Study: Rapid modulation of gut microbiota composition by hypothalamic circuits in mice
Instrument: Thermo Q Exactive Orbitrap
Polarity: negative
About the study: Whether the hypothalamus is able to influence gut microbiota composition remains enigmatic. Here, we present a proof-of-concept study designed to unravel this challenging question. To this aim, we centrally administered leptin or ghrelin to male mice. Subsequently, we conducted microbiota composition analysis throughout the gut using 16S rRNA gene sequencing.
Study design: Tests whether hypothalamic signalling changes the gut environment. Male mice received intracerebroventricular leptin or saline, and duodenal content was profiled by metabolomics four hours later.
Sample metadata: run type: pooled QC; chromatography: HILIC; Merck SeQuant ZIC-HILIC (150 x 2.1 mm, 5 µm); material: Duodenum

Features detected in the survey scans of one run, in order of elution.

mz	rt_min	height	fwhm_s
235.9264	13.34	3.1e4	23
88.0412	13.39	4.7e4	26
259.0046	13.39	3.0e4	16
292.0721	13.45	6.5e5	16
273.0201	13.45	3.4e5	22
75.5269	13.45	2.8e5	13
135.0317	13.45	2.4e5	65
333.0594	13.45	2.4e5	22
354.0727	13.45	2.2e5	16
627.1937	13.45	9.8e4	16
255.0099	13.45	5.7e4	16
370.0887	13.50	4.2e5	19
91.0274	13.50	4.0e5	19
319.0911	13.50	2.8e5	19
294.0694	13.50	2.0e5	16
78.9584	13.50	1.8e5	22
386.0619	13.50	6.0e4	13
589.3353	13.50	5.3e4	16
317.0103	13.55	3.1e5	19
312.9292	13.55	4.2e4	19
363.1519	13.60	7.2e4	16
68.9958	13.66	4.6e5	19
202.0841	13.66	3.4e5	13
262.1042	13.66	2.9e5	13
290.0991	13.66	1.5e5	10
303.1310	13.66	1.1e5	22
418.1584	13.66	8.0e4	22
141.9868	13.66	3.1e4	65
606.0739	13.71	9.0e5	13
273.1202	13.71	7.8e5	13
135.0325	13.71	2.5e5	74
267.1460	13.71	1.3e5	19
319.1258	13.71	1.2e5	19
454.3037	13.71	7.2e4	19
159.9663	13.71	6.6e4	52
428.2876	13.71	6.1e4	26
143.0724	13.71	3.1e4	35
156.0063	13.71	3.0e4	58
218.0787	13.77	6.3e5	13
540.0526	13.77	1.8e5	19
